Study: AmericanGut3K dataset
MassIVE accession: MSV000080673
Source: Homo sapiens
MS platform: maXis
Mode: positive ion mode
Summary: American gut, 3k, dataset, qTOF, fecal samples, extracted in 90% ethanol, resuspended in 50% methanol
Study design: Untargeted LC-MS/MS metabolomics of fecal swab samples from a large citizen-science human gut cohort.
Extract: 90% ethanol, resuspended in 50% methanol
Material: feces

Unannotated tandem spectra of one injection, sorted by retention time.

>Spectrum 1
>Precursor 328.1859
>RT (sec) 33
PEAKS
87.0534	0.056;
121.0756	0.050;
132.1040	0.050;
133.0460	0.065;
137.0444	0.056;
156.0837	0.141;
168.0632	0.067;
176.0471	0.050;
182.0799	0.050;
183.1211	0.056;
195.0728	0.050;
200.0941	0.117;
212.9890	0.052;
221.0282	0.058;
223.1145	0.054;
229.0154	0.058;
231.1366	0.056;
235.0870	0.069;
239.0272	0.056;
239.1313	0.065;
239.1704	0.201;
240.1771	0.056;
247.2593	0.082;
254.0309	0.059;
256.0836	0.056;
264.0805	0.065;
274.9351	0.061;
284.1480	0.067;
284.1946	1.000;
285.1741	0.087;
285.1986	0.134;
310.9234	0.061;
311.0885	0.067;
326.1306	0.082;
326.1923	0.154;
328.1890	0.474
//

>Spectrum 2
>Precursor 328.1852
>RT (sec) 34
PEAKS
84.0807	0.042;
110.0944	0.178;
111.1008	0.060;
114.1099	0.048;
118.0672	0.040;
124.9917	0.038;
130.0900	0.049;
133.0808	0.039;
142.0303	0.037;
145.0152	0.039;
150.1047	0.038;
152.0573	0.086;
154.0824	0.045;
181.0650	0.040;
183.0400	0.040;
190.0476	0.034;
195.0545	0.038;
223.1772	0.036;
224.1122	0.040;
225.0586	0.038;
229.1189	0.044;
239.1746	0.078;
240.1762	0.060;
241.0989	0.043;
244.7517	0.050;
251.1094	0.040;
275.8607	0.045;
278.0540	0.043;
284.1963	1.000;
285.1957	0.183;
294.1848	0.039;
311.1299	0.053;
317.9624	0.037;
326.1992	0.044;
326.6676	0.059;
328.1857	0.357
//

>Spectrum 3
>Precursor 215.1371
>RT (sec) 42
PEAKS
116.0699	1.000;
117.0744	0.034;
124.0793	0.024;
133.9304	0.036;
139.0923	0.025;
139.1227	0.032;
141.0030	0.030;
159.0119	0.021;
169.0627	0.027;
172.9747	0.023;
174.0249	0.020;
182.0438	0.023;
184.0045	0.021;
215.1368	0.659
//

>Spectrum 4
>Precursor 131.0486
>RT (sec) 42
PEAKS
78.9949	0.142;
84.0822	0.112;
86.1003	0.260;
88.0131	0.076;
102.0094	0.088;
103.0525	1.000;
104.0069	0.066;
122.0168	0.054;
131.0479	0.623
//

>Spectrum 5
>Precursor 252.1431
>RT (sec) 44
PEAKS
81.0710	0.037;
86.0950	0.062;
120.0558	0.068;
140.9233	0.049;
146.0991	0.051;
162.0865	0.076;
165.0998	0.041;
182.0554	0.047;
191.0307	0.037;
202.0326	0.043;
206.0802	0.068;
207.1413	0.051;
210.1160	0.045;
216.1215	0.037;
223.2218	0.074;
227.1544	0.060;
228.9652	0.051;
229.0124	0.080;
229.9890	0.068;
234.0918	0.045;
236.0644	0.039;
247.9390	0.041;
252.1436	1.000
//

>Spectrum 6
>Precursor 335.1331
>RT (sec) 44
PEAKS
86.0965	0.089;
122.0592	0.196;
123.0725	0.066;
124.0833	0.087;
134.0583	0.161;
140.0004	0.038;
141.0673	0.041;
144.0635	0.042;
147.0546	0.199;
150.0565	0.063;
153.0641	0.046;
162.0530	0.067;
163.0615	0.067;
168.0816	0.071;
173.1254	0.169;
174.0221	0.039;
187.1474	0.054;
204.1072	0.038;
205.0928	0.049;
211.1033	0.039;
215.1389	0.077;
217.0930	0.071;
227.1277	0.041;
243.1263	0.122;
254.0949	0.110;
271.1190	0.474;
272.1205	0.150;
277.1420	0.047;
289.1290	0.097;
299.1117	0.373;
300.0966	0.072;
300.1191	0.050;
317.1231	1.000;
318.1307	0.098;
333.1678	0.072;
335.1353	0.147
//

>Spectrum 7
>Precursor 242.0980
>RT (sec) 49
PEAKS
82.0567	0.050;
86.0999	0.066;
95.0807	0.059;
103.0390	0.075;
104.0350	0.053;
120.0632	0.064;
121.0999	0.057;
128.0328	0.068;
130.0473	0.053;
164.0210	0.100;
164.0829	0.043;
174.1328	0.068;
177.0756	0.089;
177.1039	0.066;
179.0685	0.075;
182.1348	0.094;
185.0085	0.039;
187.0551	0.055;
189.0085	0.100;
193.0229	0.110;
195.8668	0.053;
197.1179	0.075;
199.1284	0.046;
202.0079	0.062;
207.0490	0.057;
209.0671	0.062;
220.0356	0.066;
220.1136	0.094;
222.1237	0.078;
223.0971	0.041;
231.0099	0.039;
234.9355	0.064;
242.1004	1.000
//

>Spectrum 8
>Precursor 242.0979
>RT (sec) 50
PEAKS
86.0961	0.088;
97.0293	0.051;
103.0359	0.121;
113.0665	0.032;
124.0620	0.040;
127.0479	0.054;
131.0549	0.042;
142.0834	0.039;
142.9986	0.047;
148.0729	0.062;
151.0397	0.037;
161.0723	0.066;
162.0875	0.027;
166.0847	0.059;
177.0756	0.069;
187.0572	0.037;
192.0928	0.061;
193.0349	0.035;
195.0547	0.032;
195.1164	0.061;
197.1282	0.084;
198.1172	0.040;
206.0732	0.049;
207.1109	0.035;
209.0667	0.027;
210.0906	0.049;
220.0809	0.047;
220.1229	0.108;
221.0201	0.047;
221.1351	0.040;
242.0987	1.000
//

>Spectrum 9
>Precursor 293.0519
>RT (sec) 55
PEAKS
84.0803	0.040;
93.0705	0.042;
96.0811	0.054;
101.0696	0.036;
109.0271	0.053;
115.0051	0.134;
120.0851	0.100;
133.0156	0.093;
147.0615	0.055;
148.0583	0.050;
151.0252	0.073;
159.0353	0.077;
160.9919	0.044;
165.0687	0.051;
177.0102	0.055;
177.0421	0.225;
187.1051	0.043;
189.0430	0.037;
195.0554	0.125;
203.0537	0.097;
203.1285	0.062;
203.9949	0.048;
219.0416	0.050;
221.0684	0.089;
232.0768	0.040;
233.1501	0.050;
239.0885	0.051;
247.0135	0.044;
247.0491	0.873;
265.0597	1.000;
266.0618	0.102;
267.0701	0.037;
276.0787	0.037;
285.0228	0.059;
289.0256	0.040;
291.1997	0.048
//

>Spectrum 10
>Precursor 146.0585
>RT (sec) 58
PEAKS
84.9603	0.079;
104.0101	0.086;
116.9398	0.086;
120.0809	0.102;
122.0175	0.132;
128.0480	0.161;
134.0344	0.076;
138.0648	0.053;
146.0591	1.000
//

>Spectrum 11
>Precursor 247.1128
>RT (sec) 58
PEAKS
87.1038	0.297;
88.0376	0.702;
98.0199	0.288;
104.0500	0.252;
115.0737	0.297;
116.0692	0.801;
125.0879	0.216;
129.0809	0.198;
131.9310	0.333;
132.1008	0.576;
136.0726	0.207;
140.0798	0.288;
141.1013	0.486;
142.0928	0.261;
143.1164	0.288;
156.0525	0.297;
163.0060	0.243;
166.0899	0.234;
167.0863	0.270;
171.1114	0.342;
183.1122	0.514;
187.0792	0.198;
187.1067	0.973;
189.0224	0.225;
201.0428	0.297;
201.0776	0.198;
201.1243	0.757;
204.9309	0.225;
212.0863	1.000;
221.0743	0.252;
222.0050	0.216;
227.1101	0.225;
229.1172	0.657;
230.1219	0.522;
231.1266	0.252;
242.1602	0.252
//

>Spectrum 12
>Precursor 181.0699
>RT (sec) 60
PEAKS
84.0808	0.066;
122.0841	0.124;
131.9697	0.064;
133.0765	0.069;
134.9325	0.061;
138.0666	0.098;
138.0955	0.090;
139.9664	0.058;
140.0430	0.081;
144.1056	0.113;
147.1073	0.052;
149.0610	0.090;
165.0433	0.075;
181.0708	1.000
//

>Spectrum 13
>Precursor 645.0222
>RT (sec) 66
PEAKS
137.1071	0.214;
146.0587	0.315;
159.0738	0.393;
173.1131	0.214;
189.0797	0.258;
225.0039	0.225;
246.9827	0.236;
248.9814	0.225;
274.0576	0.360;
279.9098	0.427;
289.0516	0.371;
290.0848	0.270;
291.0925	0.405;
294.0752	0.225;
305.0421	0.270;
334.0336	0.258;
341.0809	0.270;
359.9852	0.450;
376.2265	0.214;
411.1653	0.258;
448.1634	0.270;
448.4531	0.315;
471.1093	0.303;
486.1647	0.405;
511.4874	0.348;
515.0047	0.281;
551.0126	0.236;
557.2022	0.438;
568.4024	0.303;
571.4999	0.225;
586.5128	0.214;
624.5627	0.247;
632.4093	0.281;
633.1798	0.303;
643.0726	0.225;
645.0225	1.000
//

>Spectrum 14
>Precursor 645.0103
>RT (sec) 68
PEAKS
142.9340	0.523;
146.0615	0.659;
153.0528	0.591;
165.0405	0.568;
172.0352	0.454;
204.0430	0.614;
204.0849	0.500;
228.0659	0.727;
265.0291	0.659;
275.1256	0.932;
304.9044	0.591;
321.1364	0.432;
328.0791	0.477;
330.1086	0.704;
332.1655	0.454;
338.9559	0.454;
341.1054	0.454;
359.0935	0.614;
364.9218	0.568;
369.3835	0.523;
438.8813	0.523;
440.5326	0.432;
442.9782	0.477;
443.0525	1.000;
476.9865	0.704;
477.0111	0.636;
478.5602	0.546;
503.9156	0.500;
504.5653	1.000;
507.1933	0.477;
542.1242	0.682;
547.0909	0.636;
562.0940	0.614;
569.8150	0.636;
641.0083	0.523;
643.2581	0.841
//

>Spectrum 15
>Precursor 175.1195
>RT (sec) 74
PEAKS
84.9575	0.105;
98.9700	0.078;
114.9733	0.098;
115.9931	0.052;
127.0730	0.108;
129.1027	0.082;
130.0660	0.069;
133.0751	0.091;
148.1126	0.141;
151.1021	0.111;
156.0138	0.088;
175.1226	1.000
//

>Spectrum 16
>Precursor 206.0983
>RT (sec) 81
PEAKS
118.0627	0.059;
132.0789	0.062;
142.0650	0.026;
143.0717	0.023;
144.0791	0.078;
146.0592	0.290;
159.0921	0.061;
171.0675	0.020;
188.0698	1.000;
189.0728	0.135
//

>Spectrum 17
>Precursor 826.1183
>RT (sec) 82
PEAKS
188.0670	0.113;
205.0971	0.412;
206.9729	0.077;
249.0627	0.066;
256.0941	0.075;
273.9547	0.077;
316.9442	0.069;
326.9958	0.077;
331.9549	0.069;
418.9938	0.072;
428.4717	0.069;
457.9794	0.061;
459.5233	0.061;
475.9873	0.064;
490.5564	0.069;
497.0037	0.069;
512.4924	0.066;
519.4856	0.072;
524.0428	0.066;
540.0079	0.066;
565.2991	0.077;
594.4775	0.058;
622.0274	1.000;
622.3079	0.094;
623.0370	0.182;
629.1259	0.080;
631.9864	0.058;
633.3251	0.066;
649.2910	0.064;
651.1050	0.064;
680.5103	0.091;
689.1373	0.080;
691.8897	0.080;
777.2101	0.064;
790.9415	0.080;
824.0610	0.064
//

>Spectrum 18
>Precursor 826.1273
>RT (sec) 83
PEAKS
93.9490	0.070;
139.0345	0.059;
146.0624	0.074;
185.1464	0.062;
188.0690	0.093;
205.0963	0.340;
206.0963	0.127;
249.0598	0.070;
317.1121	0.055;
336.9565	0.074;
349.9618	0.062;
356.8492	0.115;
369.3405	0.072;
393.9732	0.059;
413.9734	0.070;
431.0479	0.055;
477.9928	0.064;
532.0179	0.083;
558.0496	0.070;
560.2139	0.057;
584.9559	0.062;
592.5863	0.064;
598.0436	0.064;
612.9277	0.057;
622.0254	1.000;
623.0311	0.272;
627.2291	0.093;
630.5755	0.076;
640.6954	0.083;
649.8045	0.068;
657.4466	0.070;
687.9808	0.059;
720.9453	0.076;
723.6439	0.093;
765.5904	0.068;
824.0316	0.066
//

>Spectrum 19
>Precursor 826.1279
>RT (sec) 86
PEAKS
146.0605	0.073;
147.0608	0.054;
188.0689	0.120;
189.0729	0.061;
205.0954	0.263;
227.0345	0.034;
227.0752	0.062;
249.0509	0.030;
254.9144	0.035;
261.0544	0.036;
267.9424	0.034;
270.9290	0.032;
288.9106	0.036;
292.9137	0.039;
331.9455	0.029;
352.9626	0.049;
372.0724	0.034;
374.3280	0.057;
386.1581	0.033;
456.0774	0.030;
457.3771	0.050;
472.8848	0.045;
497.0159	0.032;
511.9717	0.032;
539.0668	0.046;
553.0168	0.030;
566.2868	0.035;
592.2258	0.045;
621.5966	0.049;
621.9725	0.086;
622.0296	1.000;
623.0297	0.097;
644.0087	0.043;
685.1514	0.030;
719.4178	0.040;
780.8522	0.035
//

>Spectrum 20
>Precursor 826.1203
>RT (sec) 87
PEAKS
146.0585	0.072;
188.0724	0.285;
205.0958	0.378;
206.0943	0.077;
210.1547	0.064;
227.0788	0.088;
228.9122	0.077;
290.9209	0.080;
317.9855	0.072;
333.9509	0.141;
366.0322	0.064;
371.9406	0.074;
389.0631	0.098;
394.8779	0.082;
400.9695	0.085;
460.4214	0.120;
462.9689	0.074;
486.5363	0.093;
514.1711	0.093;
535.8802	0.066;
536.0123	0.080;
538.2716	0.064;
540.0050	0.181;
558.0044	0.074;
597.1285	0.077;
610.0958	0.074;
622.0269	1.000;
623.0338	0.279;
675.3716	0.088;
682.5107	0.077;
688.4888	0.109;
744.0000	0.064;
778.4913	0.066;
794.8721	0.064;
805.9676	0.088;
823.3788	0.064
//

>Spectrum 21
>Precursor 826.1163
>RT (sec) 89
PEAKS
144.0734	0.058;
146.0540	0.048;
188.0707	0.234;
189.0839	0.065;
205.0945	0.265;
269.1466	0.053;
269.9292	0.087;
309.9453	0.063;
328.0063	0.106;
329.9452	0.080;
353.1966	0.053;
379.1106	0.055;
415.9761	0.063;
423.1267	0.048;
475.9920	0.048;
486.3005	0.065;
489.0511	0.048;
490.1714	0.053;
506.7477	0.067;
510.0380	0.051;
510.5079	0.063;
511.2052	0.053;
519.0156	0.053;
539.9998	0.082;
541.0103	0.060;
577.1494	0.055;
582.0430	0.060;
600.0278	0.099;
621.1611	0.065;
622.0297	1.000;
623.0185	0.236;
628.0743	0.065;
644.0294	0.067;
694.1571	0.051;
762.8705	0.051;
806.7339	0.065
//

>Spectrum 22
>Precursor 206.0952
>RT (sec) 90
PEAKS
115.0512	0.037;
117.0545	0.024;
118.0624	0.143;
130.0652	0.024;
132.0818	0.037;
142.0638	0.039;
143.0730	0.050;
144.0798	0.088;
146.0589	0.357;
147.0628	0.030;
159.0916	0.070;
170.0593	0.046;
188.0691	1.000;
189.0725	0.086;
206.0985	0.029
//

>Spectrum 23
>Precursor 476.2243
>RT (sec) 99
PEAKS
149.0549	0.099;
159.1144	0.093;
163.0239	0.080;
172.0305	0.096;
180.0738	0.179;
187.1392	0.070;
229.1125	0.073;
231.0914	0.073;
243.1362	0.086;
245.1077	0.105;
254.1312	0.093;
259.1175	0.185;
270.1501	0.102;
302.1751	0.096;
305.6728	0.099;
313.1427	0.093;
327.1226	0.281;
328.9425	0.083;
334.0351	0.112;
345.1254	0.275;
355.1645	0.102;
376.7203	0.099;
386.3990	0.096;
401.9786	0.073;
416.8727	0.144;
421.1028	0.102;
436.6786	0.128;
438.4052	0.182;
438.5129	0.099;
440.1570	0.073;
468.7223	0.131;
473.2146	0.089;
473.7039	0.096;
474.1549	0.115;
474.1803	0.131;
476.2238	1.000
//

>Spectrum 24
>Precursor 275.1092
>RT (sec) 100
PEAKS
116.0688	0.038;
118.0908	0.025;
120.0898	0.024;
136.0744	0.039;
148.0592	0.022;
154.9078	0.030;
186.9934	0.025;
203.1371	0.027;
217.1086	0.032;
218.1038	0.055;
225.0355	0.030;
231.0567	0.018;
234.9494	0.018;
238.0650	0.033;
253.1348	0.038;
255.1060	0.040;
259.1101	0.033;
260.1121	0.023;
264.1480	0.056;
266.0278	0.025;
268.2404	0.038;
275.1105	1.000
//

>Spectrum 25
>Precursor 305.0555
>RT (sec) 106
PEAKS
86.0985	0.071;
115.0087	0.056;
120.0628	0.040;
129.0996	0.040;
134.0790	0.044;
136.0617	0.040;
146.0853	0.076;
159.0297	0.150;
173.0869	0.046;
176.0791	0.073;
177.0405	0.106;
177.1288	0.046;
178.9931	0.046;
182.0097	0.039;
184.0302	0.049;
186.1668	0.056;
190.1328	0.066;
191.1232	0.049;
195.1234	0.071;
195.9985	0.056;
197.1025	0.040;
203.0185	0.111;
213.1617	0.051;
221.0679	0.057;
235.0821	0.145;
246.1202	0.054;
248.0931	0.039;
249.1102	0.066;
261.0113	0.049;
261.0637	0.094;
261.1210	0.056;
263.0774	0.084;
285.1289	0.069;
289.2512	0.052;
303.1451	0.125;
305.0547	1.000
//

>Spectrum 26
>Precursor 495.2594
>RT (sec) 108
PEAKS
99.0432	0.051;
116.0700	0.350;
117.0720	0.051;
136.0397	0.051;
136.0714	0.037;
137.0767	0.039;
147.0787	0.056;
159.0734	0.067;
168.9936	0.054;
175.0961	0.044;
187.1375	0.040;
199.1792	0.046;
228.9547	0.058;
229.1539	1.000;
230.1547	0.151;
231.1590	0.039;
236.0331	0.056;
241.1502	0.039;
262.9746	0.051;
265.1183	0.040;
294.0975	0.070;
305.0584	0.044;
327.0934	0.042;
353.1501	0.040;
395.0681	0.063;
423.0556	0.040;
426.1540	0.060;
435.2441	0.039;
454.1321	0.075;
457.1779	0.042;
463.0089	0.074;
470.1220	0.039;
476.1533	0.074;
486.1540	0.040;
493.1018	0.070;
493.1697	0.086
//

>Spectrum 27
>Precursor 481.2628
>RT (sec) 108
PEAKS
86.0925	0.060;
109.0777	0.060;
116.0705	0.514;
117.0711	0.055;
122.0720	0.065;
137.0411	0.065;
173.0761	0.053;
178.0847	0.090;
190.0924	0.069;
197.0132	0.060;
202.8479	0.062;
213.0757	0.069;
229.1547	1.000;
230.1598	0.138;
231.0942	0.053;
231.1613	0.094;
232.1669	0.085;
254.1296	0.053;
258.8919	0.069;
267.0985	0.085;
283.0226	0.078;
291.0739	0.058;
309.1296	0.071;
319.0763	0.069;
327.0428	0.058;
339.0705	0.071;
405.1967	0.053;
408.1515	0.076;
425.1403	0.053;
434.3335	0.078;
444.2069	0.053;
464.1524	0.069;
466.4667	0.053;
478.2608	0.074;
479.1779	0.081;
479.2405	0.071
//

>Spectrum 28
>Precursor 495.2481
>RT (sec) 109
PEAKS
84.0774	0.033;
115.1090	0.043;
116.0689	0.141;
120.0112	0.055;
146.0607	0.043;
150.0509	0.065;
161.0587	0.057;
214.0927	0.043;
229.0721	0.035;
229.1541	1.000;
230.1293	0.040;
230.1634	0.105;
241.0437	0.042;
245.1356	0.050;
245.9858	0.038;
271.1125	0.035;
298.1010	0.035;
300.1488	0.038;
305.0468	0.035;
316.1614	0.050;
323.2394	0.035;
325.0551	0.035;
341.2375	0.045;
342.1262	0.075;
357.2486	0.037;
359.9888	0.037;
364.1887	0.050;
392.1061	0.040;
402.9688	0.048;
409.1859	0.040;
410.1488	0.048;
422.1106	0.052;
436.1403	0.037;
477.4753	0.048;
479.4165	0.067;
490.2124	0.038
//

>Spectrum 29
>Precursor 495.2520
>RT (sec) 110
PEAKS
100.0815	0.069;
116.0733	0.236;
117.0705	0.071;
149.0504	0.107;
157.0552	0.056;
160.0713	0.071;
168.0777	0.061;
172.0375	0.099;
173.0941	0.058;
177.0454	0.069;
226.1179	0.152;
229.1201	0.061;
229.1535	1.000;
230.1552	0.170;
245.0165	0.063;
252.0405	0.089;
272.0889	0.112;
298.0934	0.069;
302.0579	0.086;
305.0519	0.119;
323.0671	0.066;
325.1342	0.058;
330.1425	0.056;
335.0835	0.069;
346.1252	0.076;
357.0693	0.069;
361.0777	0.114;
378.9861	0.081;
394.0315	0.129;
401.0940	0.063;
425.2560	0.071;
440.9111	0.094;
448.1167	0.061;
491.1371	0.086;
492.1654	0.114;
493.2183	0.066
//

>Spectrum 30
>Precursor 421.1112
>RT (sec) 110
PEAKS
99.0908	0.069;
128.0036	0.093;
131.0173	0.069;
132.0385	0.066;
151.0302	0.061;
166.0545	0.079;
166.1272	0.082;
177.0721	0.069;
185.1372	0.085;
190.0896	0.093;
194.0458	0.061;
200.0375	0.061;
201.0858	0.093;
221.0626	0.061;
222.1026	0.061;
231.0936	0.085;
243.1174	0.090;
245.0485	0.082;
258.0302	0.061;
267.0859	0.108;
289.1322	0.066;
299.1033	0.077;
301.1211	0.063;
320.1132	0.074;
321.1602	0.071;
324.1260	0.069;
327.0435	0.066;
335.0433	0.130;
349.0260	0.074;
352.1004	0.079;
371.9916	0.077;
372.1609	0.130;
391.4538	0.066;
401.1503	0.103;
403.1007	0.090;
421.1110	1.000
//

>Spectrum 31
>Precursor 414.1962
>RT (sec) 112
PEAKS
84.0801	0.065;
101.0611	0.058;
103.0375	0.067;
116.0700	0.060;
144.0613	0.070;
158.9323	0.070;
163.0279	0.079;
183.1493	0.070;
185.0866	0.067;
199.1033	0.053;
203.0989	0.082;
205.1031	0.079;
207.0968	0.082;
212.1060	0.053;
215.1400	0.072;
227.0753	0.079;
231.9330	0.062;
238.9987	0.053;
247.1449	0.067;
248.1160	0.055;
248.1514	0.070;
256.1397	0.067;
261.1050	0.075;
275.9965	0.065;
277.0835	0.067;
285.1409	0.053;
313.2057	0.094;
326.1283	0.096;
335.1158	0.072;
368.2005	0.099;
374.1327	0.065;
394.2119	0.062;
398.6629	0.062;
405.0574	0.065;
412.1837	0.055;
414.1983	1.000
//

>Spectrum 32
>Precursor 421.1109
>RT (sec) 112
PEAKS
96.0699	0.063;
110.0226	0.051;
126.0629	0.065;
127.0739	0.053;
134.0688	0.059;
141.0660	0.053;
142.0379	0.079;
146.0621	0.063;
175.1227	0.057;
177.0489	0.065;
177.1386	0.065;
213.1372	0.067;
217.0947	0.069;
237.0635	0.085;
261.1249	0.085;
271.0889	0.098;
272.1111	0.059;
276.0891	0.057;
276.1402	0.069;
283.1028	0.065;
285.0442	0.081;
285.0948	0.057;
288.1407	0.063;
295.1051	0.061;
305.1525	0.087;
313.1133	0.059;
313.1901	0.055;
341.1229	0.059;
347.1648	0.087;
355.9234	0.081;
360.1998	0.055;
401.2013	0.061;
405.2755	0.059;
419.1647	0.077;
419.2031	0.075;
421.1129	1.000
//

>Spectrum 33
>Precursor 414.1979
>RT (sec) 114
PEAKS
75.0450	0.037;
87.0291	0.044;
89.0581	0.073;
103.0369	0.090;
136.0603	0.039;
138.0510	0.042;
147.0794	0.044;
170.0769	0.034;
172.0649	0.035;
177.1105	0.037;
180.0985	0.037;
188.1120	0.034;
203.1040	0.162;
203.1446	0.042;
213.1570	0.044;
230.0734	0.039;
261.1358	0.042;
296.0512	0.044;
297.1511	0.044;
300.0161	0.034;
300.1638	0.047;
318.0774	0.055;
319.1488	0.034;
350.1602	0.045;
357.0311	0.035;
359.0552	0.038;
368.1954	0.155;
369.1996	0.058;
370.1331	0.048;
395.1412	0.037;
396.1699	0.065;
398.1003	0.035;
412.1592	0.062;
412.2069	0.035;
412.2469	0.054;
414.1931	1.000
//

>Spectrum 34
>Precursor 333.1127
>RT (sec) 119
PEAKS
89.0570	0.030;
102.0553	0.023;
104.0426	0.021;
157.0150	0.021;
158.0766	0.021;
177.1084	0.022;
187.1080	0.024;
201.1095	0.021;
202.1003	0.022;
210.1988	0.025;
210.8995	0.021;
215.1096	0.030;
222.1451	0.027;
225.1282	0.023;
229.1142	0.026;
233.1123	0.030;
253.0383	0.023;
258.1345	0.023;
261.1491	0.021;
270.1808	0.023;
273.0972	0.052;
275.0866	0.039;
275.1110	0.062;
276.1223	0.022;
288.1526	0.025;
289.0888	0.021;
312.1265	0.023;
314.1260	0.021;
316.9192	0.025;
317.0588	0.022;
317.1192	1.000;
318.1339	0.038;
331.1148	0.029;
333.1160	0.606
//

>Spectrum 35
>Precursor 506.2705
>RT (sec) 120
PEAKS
85.0257	0.029;
91.9251	0.035;
107.0602	0.035;
119.0578	0.022;
134.0191	0.029;
134.0702	0.094;
136.0844	0.046;
147.8514	0.025;
152.0822	0.023;
174.0750	0.029;
180.0741	0.102;
181.0970	0.023;
185.0897	0.024;
186.1203	0.026;
203.1051	0.022;
207.9547	0.026;
235.1050	0.023;
243.1259	0.025;
251.0815	0.022;
263.1561	0.023;
279.1350	0.024;
346.0825	0.029;
346.1372	0.026;
365.2027	0.024;
415.1276	0.022;
422.0528	0.022;
435.7346	0.026;
445.2249	0.035;
460.2596	0.095;
461.2539	0.043;
497.7512	0.028;
503.2080	0.029;
504.2289	0.028;
504.2721	0.088;
504.3974	0.030;
506.2713	1.000
//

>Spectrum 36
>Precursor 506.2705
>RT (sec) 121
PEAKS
81.0539	0.018;
134.0713	0.058;
141.0726	0.018;
162.0632	0.020;
164.0722	0.019;
168.0681	0.034;
169.0709	0.021;
173.0969	0.029;
178.0982	0.035;
180.0743	0.132;
181.1302	0.021;
186.1211	0.018;
187.0742	0.018;
197.0972	0.027;
201.1233	0.021;
223.0693	0.023;
255.1316	0.019;
259.0809	0.018;
263.0970	0.018;
273.1089	0.024;
297.0922	0.019;
304.1760	0.019;
310.1822	0.018;
326.0809	0.017;
327.1483	0.022;
368.9513	0.020;
369.2004	0.018;
370.1207	0.018;
383.6661	0.022;
433.2080	0.018;
443.2331	0.039;
460.2629	0.086;
488.1797	0.020;
494.3588	0.027;
504.2146	0.035;
506.2711	1.000
//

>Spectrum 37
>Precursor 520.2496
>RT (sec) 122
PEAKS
89.0416	0.045;
101.0660	0.040;
134.0655	0.045;
136.0866	0.139;
147.0762	0.060;
150.1014	0.067;
152.0839	0.061;
169.0983	0.042;
179.0872	0.060;
180.0753	0.208;
197.0955	0.048;
200.1008	0.049;
201.1126	0.040;
218.0980	0.046;
243.1361	0.070;
272.1136	0.045;
287.0732	0.043;
296.1657	0.046;
299.2043	0.043;
309.1295	0.051;
328.0428	0.048;
348.1408	0.057;
376.0748	0.073;
378.7124	0.048;
379.1702	0.057;
390.3933	0.093;
403.1165	0.052;
403.2177	0.067;
474.2465	0.232;
475.2555	0.055;
476.2635	0.076;
482.2410	0.054;
484.7366	0.054;
492.1942	0.045;
503.2319	0.049;
520.2476	1.000
//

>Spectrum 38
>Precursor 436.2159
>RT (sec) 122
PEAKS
117.0555	0.064;
146.0895	0.052;
167.0740	0.062;
174.0270	0.052;
177.1098	0.062;
179.1037	0.073;
187.0995	0.064;
203.0348	0.071;
219.0643	0.067;
231.1302	0.056;
237.1401	0.065;
241.1038	0.064;
244.1403	0.067;
261.3247	0.064;
276.1415	0.065;
292.1728	0.071;
310.1845	0.060;
315.0997	0.058;
318.1160	0.083;
322.1632	0.067;
324.1120	0.071;
347.1631	0.139;
355.0089	0.054;
368.6573	0.071;
373.1705	0.064;
378.1145	0.064;
378.1835	0.058;
381.2357	0.064;
391.1988	0.110;
410.4686	0.056;
418.1996	0.075;
420.2072	0.091;
422.2736	0.065;
426.6790	0.062;
434.2135	0.143;
436.2147	1.000
//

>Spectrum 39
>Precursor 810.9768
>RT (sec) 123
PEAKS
99.1305	0.056;
126.0530	0.079;
128.0698	0.234;
129.0664	0.062;
138.0540	0.550;
142.0948	0.063;
144.0681	0.082;
168.0645	0.115;
170.0797	0.752;
171.0782	0.101;
186.0750	0.080;
188.0907	1.000;
189.0950	0.214;
190.0958	0.088;
200.0545	0.083;
204.0849	0.166;
206.1047	0.093;
218.0662	0.207;
236.0794	0.066;
269.1358	0.053;
387.1411	0.058;
405.1538	0.189;
406.1413	0.057;
421.1427	0.097;
422.1451	0.065;
423.1670	0.062;
438.1658	0.052;
479.1855	0.054;
514.7012	0.082;
539.0899	0.054;
608.2312	0.390;
609.2361	0.128;
611.2332	0.060;
657.7344	0.060;
795.3238	0.063;
804.6926	0.066
//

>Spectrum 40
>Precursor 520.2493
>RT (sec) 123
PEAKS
101.0718	0.042;
134.0689	0.147;
162.0533	0.060;
180.0763	0.443;
185.0674	0.058;
197.1294	0.057;
207.0784	0.060;
209.0997	0.046;
258.1222	0.076;
271.1019	0.046;
274.0973	0.061;
289.0129	0.043;
304.1517	0.062;
318.0730	0.051;
328.1228	0.045;
332.1671	0.058;
339.2240	0.045;
350.1650	0.058;
359.1250	0.064;
366.9169	0.062;
381.1460	0.046;
388.1992	0.052;
390.1702	0.049;
442.0306	0.049;
445.1052	0.043;
469.2960	0.052;
472.6515	0.046;
474.2424	0.112;
476.2495	0.068;
488.2957	0.051;
491.8120	0.052;
504.1165	0.049;
517.1732	0.062;
517.2667	0.043;
518.2579	0.100;
520.2484	1.000
//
